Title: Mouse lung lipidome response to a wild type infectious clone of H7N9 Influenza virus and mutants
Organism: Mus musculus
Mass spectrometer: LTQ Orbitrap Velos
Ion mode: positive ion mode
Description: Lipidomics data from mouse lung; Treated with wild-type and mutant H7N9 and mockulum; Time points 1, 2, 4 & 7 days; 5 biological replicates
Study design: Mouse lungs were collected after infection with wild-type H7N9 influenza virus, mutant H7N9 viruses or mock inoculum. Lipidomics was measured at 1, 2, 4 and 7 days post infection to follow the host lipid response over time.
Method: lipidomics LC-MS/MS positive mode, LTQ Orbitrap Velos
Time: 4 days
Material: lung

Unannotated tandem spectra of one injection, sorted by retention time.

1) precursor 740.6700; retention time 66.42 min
723.7054|207
722.7955|66
697.5748|15
695.5664|29
681.5411|69
607.6880|32
599.5452|69
580.4850|27
579.5674|1000
578.6062|451
577.5924|92
551.5417|266
550.5369|148
549.5643|37
524.5731|12
523.4869|34
522.4980|24
497.5442|13
496.5058|16
495.4620|87
494.4693|82
493.5768|26
469.4548|98
468.4059|123
467.4335|733
466.4426|744
465.4503|225
441.4081|343
440.4066|359
439.4070|186
438.4119|45

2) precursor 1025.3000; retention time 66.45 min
1011.1444|453
1009.1548|212
1007.9525|1000
1007.0824|701
995.9685|316
992.7537|238
982.1007|343
979.0834|224
969.0101|592
965.5961|696
963.1929|403
955.1361|350
951.4402|191
908.2394|154
898.8821|195
896.0638|214
891.9576|172
889.8011|308
883.7935|249
845.8108|216
839.8760|199
838.6538|259
837.8159|801
824.1451|197
795.9564|609
778.6742|308
757.5477|168
743.6106|298
740.7762|160
726.7040|246
710.1134|231
693.5195|158
631.7281|263
594.7714|345
495.4508|308
414.2678|156

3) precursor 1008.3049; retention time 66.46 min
991.9973|295
991.0416|711
990.0046|1000
976.9023|456
975.8550|797
973.0496|245
963.3915|422
951.2971|295
950.1965|261
947.7402|200
945.2197|249
934.4392|257
919.9614|286
910.1610|230
904.7406|253
885.8949|232
877.0668|164
872.8237|220
839.8862|243
837.7878|184
823.9036|183
802.5723|228
780.6951|333
735.0505|179
719.5571|254
692.9019|301
674.7252|182
672.9738|181
639.6270|182
632.7880|208
580.8051|177
549.4482|211
544.7422|203
503.2716|195
447.3945|164
429.2010|313

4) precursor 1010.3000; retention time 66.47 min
994.0739|54
993.1903|471
992.0146|1000
982.0444|151
978.9934|75
978.3081|75
975.2012|100
974.1174|58
951.0942|51
950.4597|207
949.0166|87
945.9995|63
937.2083|50
930.5033|151
922.2399|62
921.5038|57
904.9839|48
882.2394|56
875.0801|95
870.8434|61
863.8744|79
839.8187|50
824.8185|68
811.7899|73
791.1304|101
747.7018|77
728.5386|69
693.4679|48
684.7462|82
639.8738|67
581.8721|47
505.2845|68
375.2768|62
355.1929|116
324.9316|64
314.2094|75

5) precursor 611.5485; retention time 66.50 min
579.7368|48
447.1024|55
416.0409|82
401.9867|90
400.9839|70
360.0560|58
357.0640|158
356.0691|1000
355.0683|678
333.1956|51
304.2216|44
300.0599|124
299.0595|189
287.0046|69
286.0085|211
285.2193|354
285.0083|238
283.2629|118
282.0515|64
281.0499|118
267.2086|108
266.3314|46
239.0954|159
222.8260|55
222.0832|157
221.0831|290
214.9528|45
210.8768|44
150.0415|55
149.0442|213
123.0798|49
93.8660|49
92.9942|47

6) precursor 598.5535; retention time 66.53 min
581.5471|672
580.6076|1000
568.9623|44
563.6106|131
562.5029|51
555.4989|66
553.5161|203
552.6178|85
545.5720|48
543.2338|80
540.5982|173
539.8400|53
538.5286|108
535.4457|460
525.5472|70
524.4799|48
517.5487|127
511.4656|73
507.5634|64
499.5795|63
481.3911|81
470.4687|53
468.3932|46
464.6806|55
463.5065|60
445.5404|44
411.2094|66
387.4661|54
325.2596|120
313.3603|55
312.3469|56
283.1531|53
263.3193|66
255.2202|46
151.1362|57
137.1559|43

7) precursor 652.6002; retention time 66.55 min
637.1879|32
636.2098|37
635.5430|500
634.6473|1000
633.9927|70
622.5312|34
617.5811|33
610.6849|26
607.5612|194
606.6545|34
601.5370|27
596.0626|94
594.6617|44
593.6140|27
592.6754|70
591.7778|52
589.6115|123
579.5161|29
578.5801|28
571.4951|32
567.4690|27
547.5619|29
535.5112|47
522.3390|35
517.4996|35
467.2563|34
408.2859|27
405.2587|25
367.2149|31
355.3361|25
311.3737|120
297.2015|92
286.1609|27
269.1799|71
265.3000|56
264.2989|31

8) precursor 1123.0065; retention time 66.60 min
1106.0179|346
1105.1907|1000
1104.2755|314
1087.9642|280
1073.0710|135
1064.0496|541
1063.0231|467
1061.9545|210
1061.1023|152
1038.9452|135
1016.0001|114
983.9832|119
982.8257|164
968.9010|221
951.5769|150
949.1770|126
946.6532|136
941.0612|164
899.8960|117
879.8817|122
876.8173|153
865.9939|146
850.3456|213
838.8667|161
769.5095|112
756.6877|120
748.8141|111
742.6473|116
656.7156|121
629.4990|135
546.3615|498
545.4361|507
540.4556|122
485.3843|156
433.3046|128
415.1491|177

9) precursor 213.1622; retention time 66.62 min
198.1525|16
196.2458|49
195.2020|415
185.1297|120
181.1356|22
177.2191|64
171.1214|270
159.1496|33
157.0609|1000
156.0479|37
154.0280|14
153.1302|29
149.1402|11
145.1154|39
143.1501|103
139.0339|13
133.1447|69
129.1348|17
123.1296|24
121.1356|90
119.1332|50
117.1050|15
111.1062|25
107.0779|43

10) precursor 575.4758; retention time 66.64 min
558.5022|35
557.4615|417
539.5978|37
529.6286|46
517.4822|36
515.5099|40
501.4500|93
445.3366|56
339.3584|65
333.0976|40
323.2236|32
321.3498|30
319.2317|323
313.1811|124
311.2834|33
307.2220|310
305.1727|57
269.1679|1000
265.2573|126
263.2286|230
245.2484|57
239.1987|110
237.1004|96
221.1566|26
219.2140|30
213.1809|45
189.1693|40
177.1599|35
175.1078|48
163.0573|42
151.0150|30
149.0223|74
147.0810|25
135.0624|50
121.0498|30
119.1272|26

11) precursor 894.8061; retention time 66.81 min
877.8478|771
877.0701|262
859.8900|112
836.8013|76
835.8037|67
831.8330|62
809.8301|120
753.8339|68
639.5970|238
623.6118|60
622.4631|66
621.6077|1000
620.6222|678
619.6262|150
615.6279|108
613.5964|250
605.6338|73
603.6504|106
601.6207|65
600.6792|74
599.5846|202
598.5614|86
597.6656|222
596.6071|66
595.6305|350
594.5981|284
593.6912|251
592.6010|106
579.5823|558
578.6166|559
577.6047|771
575.6570|124
551.7336|109
549.6205|75
321.3260|69
184.0552|220

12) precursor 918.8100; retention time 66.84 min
901.8630|521
900.7906|229
883.8751|139
873.7646|501
859.7576|95
858.8744|47
855.7990|258
837.8997|55
756.7209|137
647.7256|75
645.6289|105
623.6324|72
622.6143|42
621.6543|90
620.6676|46
619.6338|811
618.5891|92
617.5967|1000
616.9821|54
605.6887|111
604.7107|49
603.6769|661
601.6106|51
599.6400|151
598.5446|52
597.5917|112
596.5604|69
593.6111|82
591.6227|618
589.5715|225
577.5935|375
575.5769|421
573.5539|255
572.5864|82
571.7189|44
311.3116|41

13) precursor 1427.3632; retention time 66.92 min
1410.5535|94
1392.4803|14
1382.3074|33
1370.7234|47
1354.3878|46
1297.1342|14
1196.2939|23
1166.3551|26
1157.9230|15
1107.9042|21
979.8340|16
883.0963|21
862.8851|16
852.5284|97
851.6355|1000
850.6750|46
844.7019|21
838.8590|14
835.8444|20
833.6276|40
828.7543|20
825.5378|37
719.7865|20
626.6415|10
582.6557|22
579.5054|38
578.6492|46
577.6548|299
535.6846|18
515.4321|23
435.4484|46
431.1329|17
341.0808|23

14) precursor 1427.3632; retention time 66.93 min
1410.0923|95
1409.3601|1000
1395.8969|93
1391.2521|302
1383.1649|280
1367.1908|191
1366.5004|198
1307.3699|82
1239.2885|194
1189.1814|100
1185.1584|105
1177.0867|140
1142.9978|169
1088.7699|133
1045.7374|130
956.8933|205
927.0681|224
893.0784|105
862.9166|174
852.6038|375
851.6389|373
850.6309|393
849.5928|417
846.1753|78
815.6155|249
800.5699|244
783.7059|233
673.4564|123
630.7023|154
601.5163|411
579.1576|116
577.6826|204
576.6345|132
575.7349|215
569.2782|73
355.1044|88

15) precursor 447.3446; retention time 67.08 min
431.1850|20
307.1428|329
289.1114|1000
148.9692|63
141.0566|663
99.0969|158

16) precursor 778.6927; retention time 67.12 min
761.7596|204
760.7876|57
743.6644|106
655.7371|17
654.7094|499
653.9919|22
604.3439|27
603.5980|583
589.6221|52
577.6300|12
575.6031|137
561.5725|50
549.5592|13
547.5455|37
535.5440|44
533.5239|59
522.6268|57
521.5288|35
519.5139|43
507.4931|157
505.5026|77
493.4876|70
491.4960|13
481.4826|90
480.2152|36
479.4888|1000
465.4532|11
392.3587|11
390.3588|11

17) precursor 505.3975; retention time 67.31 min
497.0059|94
495.4398|42
489.3006|59
488.3815|179
487.4377|1000
470.7138|115
469.5466|57
462.5657|43
460.3454|278
459.4835|112
449.3838|99
448.4327|38
447.3333|164
446.4310|71
445.3779|126
431.4951|123
429.4780|54
423.9428|38
417.3104|176
415.4561|52
403.3622|40
375.2893|38
349.3751|32
342.1775|37
319.3549|70
291.2348|31
283.0841|313
282.1444|72
281.1258|124
222.8018|42
221.0078|63
195.0288|38
169.1976|38
151.1395|76
147.0922|44
109.0214|43

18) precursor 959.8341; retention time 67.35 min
942.9219|265
941.8857|1000
927.9380|128
923.9457|179
915.0652|323
902.8663|63
901.8812|234
900.8151|191
899.7478|725
897.2455|197
896.0159|67
885.9045|81
882.9370|178
881.8802|105
874.7208|657
856.0688|59
840.9489|151
838.8527|156
828.0350|122
823.6956|125
813.4850|131
797.8815|65
717.6357|231
697.5403|72
689.7618|59
687.6707|75
675.6645|83
671.8167|60
663.5288|131
653.6627|58
631.6029|374
630.3823|61
618.6127|124
617.8107|110
605.5619|69
584.5280|64

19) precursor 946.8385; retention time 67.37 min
929.8906|46
928.9548|19
901.9111|62
883.8746|16
784.6721|12
645.5916|43
621.6117|16
620.6498|23
619.5798|1000
618.6533|41
617.5668|107
605.5898|47
604.6202|24
603.6118|312
598.6952|11
591.6149|12
577.5786|24

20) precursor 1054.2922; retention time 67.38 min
960.3424|40
790.4399|36
653.1894|39
641.0524|37
430.0883|59
429.0848|105
419.9918|46
416.0374|194
415.0350|260
401.9883|49
400.9799|46
360.0278|262
359.0276|702
356.0687|512
355.0682|1000
345.9754|58
344.9736|170
342.0180|174
341.0162|343
331.3830|37
300.0605|249
299.0605|763
286.0078|97
285.0087|377
282.0498|174
281.0498|624
240.0937|74
239.0934|392
226.0424|98
225.0418|653
222.0841|217
221.0832|809
185.0726|44
167.0549|172
149.0441|837
147.0652|42

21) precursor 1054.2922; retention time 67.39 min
503.1062|13
489.0577|13
475.0036|36
429.0868|92
418.9944|62
415.0352|280
400.9836|104
385.8230|11
362.2991|10
359.0273|565
355.0687|1000
344.9752|171
342.9934|17
341.0168|355
326.9642|55
324.9882|33
313.1061|11
299.0606|788
295.1017|44
291.1907|13
285.0087|364
283.0283|25
281.0501|552
266.9980|66
239.0941|324
227.0208|23
225.0420|483
223.0634|15
221.0836|745
213.0392|13
209.0118|23
207.0322|36
167.0548|128
149.0443|617
147.0648|45
105.8852|12

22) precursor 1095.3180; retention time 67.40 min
1079.0430|556
1078.1229|1000
1053.9086|98
1048.1837|96
1042.9116|52
1037.2186|195
1036.3226|134
1035.4711|198
1034.2810|62
1017.9790|108
1009.3827|211
1008.2239|108
994.3099|85
990.0607|89
981.1486|140
965.8795|189
960.6886|71
941.0126|192
892.7986|58
879.8905|131
877.8087|82
844.8689|75
838.8441|52
824.9446|186
790.2769|104
783.9636|137
651.2885|60
637.6109|108
634.5271|135
605.2460|52
576.7050|77
547.5398|64
487.4212|73
475.3689|49
459.3287|83
450.6784|55

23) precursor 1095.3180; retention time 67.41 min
1077.9991|1000
1077.1038|910
1067.5886|226
1060.0015|221
1059.0765|646
1037.4934|334
1035.7626|400
1033.9795|146
1021.3461|144
1009.7241|153
989.3661|189
963.5533|139
957.1294|206
953.9077|361
949.7911|163
947.9332|150
939.7736|157
938.0229|215
936.9761|433
927.6635|249
914.0264|153
900.8120|193
864.8490|256
862.8734|163
837.7927|268
835.1929|144
823.1951|152
646.2496|195
626.5302|150
604.5595|249
571.6569|158
545.6765|136
540.7709|152
378.4547|159
289.3351|225
229.2137|148

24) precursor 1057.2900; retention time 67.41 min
401.9840|77
361.0236|163
360.0275|220
359.0265|334
357.0651|161
356.0686|191
355.0681|244
346.9739|101
345.9747|149
344.9744|151
343.0143|106
342.0175|127
341.0150|209
301.0579|239
300.0605|304
299.0605|556
287.0054|163
286.0089|220
285.0081|450
283.0484|123
282.0505|242
281.0497|461
266.9983|96
241.0899|94
240.0951|86
239.0939|283
227.0376|97
226.0421|202
225.0417|577
223.0802|136
222.0834|246
221.0832|706
167.0546|189
151.0411|129
150.0434|152
149.0442|1000

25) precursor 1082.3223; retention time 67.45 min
1066.1880|761
1065.2056|866
1047.3589|270
1038.2637|343
1037.1914|327
1035.2393|291
1026.2430|247
1024.2025|323
1023.3474|415
997.6615|291
994.9336|235
987.9188|245
983.0935|200
971.5208|324
969.8297|299
966.1558|294
935.9395|348
909.0253|194
894.9719|193
881.0154|202
853.5461|302
840.9757|329
818.7500|359
810.8210|283
779.7295|214
776.5792|212
684.7227|237
632.5737|283
627.6893|197
605.7604|350
587.4771|211
507.4271|226
506.4581|1000
467.3757|200
313.2000|279
291.7766|248

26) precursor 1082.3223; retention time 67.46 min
1064.8828|738
1063.9181|1000
1047.9955|95
1047.0093|160
1046.1365|117
1038.2115|115
1037.1267|226
1025.9698|142
1024.1469|176
1022.7599|123
1022.0447|433
1009.0630|103
1008.1897|153
1004.7268|131
997.7723|111
994.9521|112
994.0245|97
952.4862|159
924.0406|145
920.0856|104
913.7944|104
895.8274|114
895.0520|99
887.8499|132
879.9851|125
865.7543|133
849.6227|119
757.9060|123
713.7826|92
653.0574|124
643.8107|96
506.4262|259
503.1058|123
447.3362|98
355.1003|293
281.2271|118

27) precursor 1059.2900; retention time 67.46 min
417.0341|242
362.0259|236
361.0240|463
360.0278|355
359.0289|370
358.0670|477
357.0662|822
356.0687|579
355.0685|581
344.0148|179
343.0148|286
342.0170|228
341.0154|218
302.0580|191
301.0577|519
300.0618|431
299.0607|555
287.0051|234
286.0085|160
285.0078|336
283.0472|346
282.0505|320
281.0501|447
241.0901|215
240.0946|190
239.0940|428
227.0377|262
226.0421|269
225.0417|607
223.0802|360
222.0832|400
221.0831|930
167.0546|240
151.0413|256
150.0424|189
149.0442|1000

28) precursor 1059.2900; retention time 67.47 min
1059.3049|729
1042.2081|258
1040.9882|83
1026.1572|104
581.2173|76
508.2190|91
507.1549|219
506.1246|314
505.1587|426
504.1179|216
503.1651|118
433.1064|172
432.1093|346
431.1084|472
430.1093|291
429.1238|216
417.0537|75
359.0428|256
358.0525|569
357.0831|1000
356.0874|661
355.0794|683
344.0420|142
343.0345|198
341.9878|106
341.0897|153
327.0652|78
284.0356|177
283.0291|381
282.0193|289
280.9993|426
269.0184|143
267.9983|107
266.9679|186
250.9691|117
249.0509|79

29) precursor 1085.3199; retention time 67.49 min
1068.0201|956
1067.1439|1000
1028.4407|91
1026.8596|331
1025.9883|418
1025.1865|319
1024.0781|330
1023.1887|111
1022.0883|152
1000.7476|104
998.0353|339
979.1624|85
973.5770|157
968.9796|190
957.2323|128
955.8560|134
954.9697|106
935.8185|117
923.7957|257
910.8540|104
894.8118|147
891.2191|109
853.9814|90
838.7512|366
837.9036|134
833.2504|269
831.7034|183
823.7845|97
814.0623|109
749.6835|85
714.6597|148
654.7261|111
649.8607|90
605.5694|188
508.3700|119
411.3736|126

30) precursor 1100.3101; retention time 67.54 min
1083.0140|386
1082.3243|1000
1069.8652|206
1056.4276|147
1055.2089|282
1039.7750|136
1026.4315|134
1015.7628|225
1005.3198|135
1001.2333|100
984.1841|119
953.5447|202
952.0743|130
913.7261|225
910.2566|223
901.7537|151
883.0464|171
881.8679|178
855.5986|215
838.8711|152
838.0458|538
835.9661|221
819.6383|109
810.8247|133
788.6929|105
739.9393|94
725.7300|119
621.5316|112
588.8125|282
581.7463|160
579.4965|124
547.5275|106
477.5517|159
429.4087|118
361.4008|110
247.1117|91
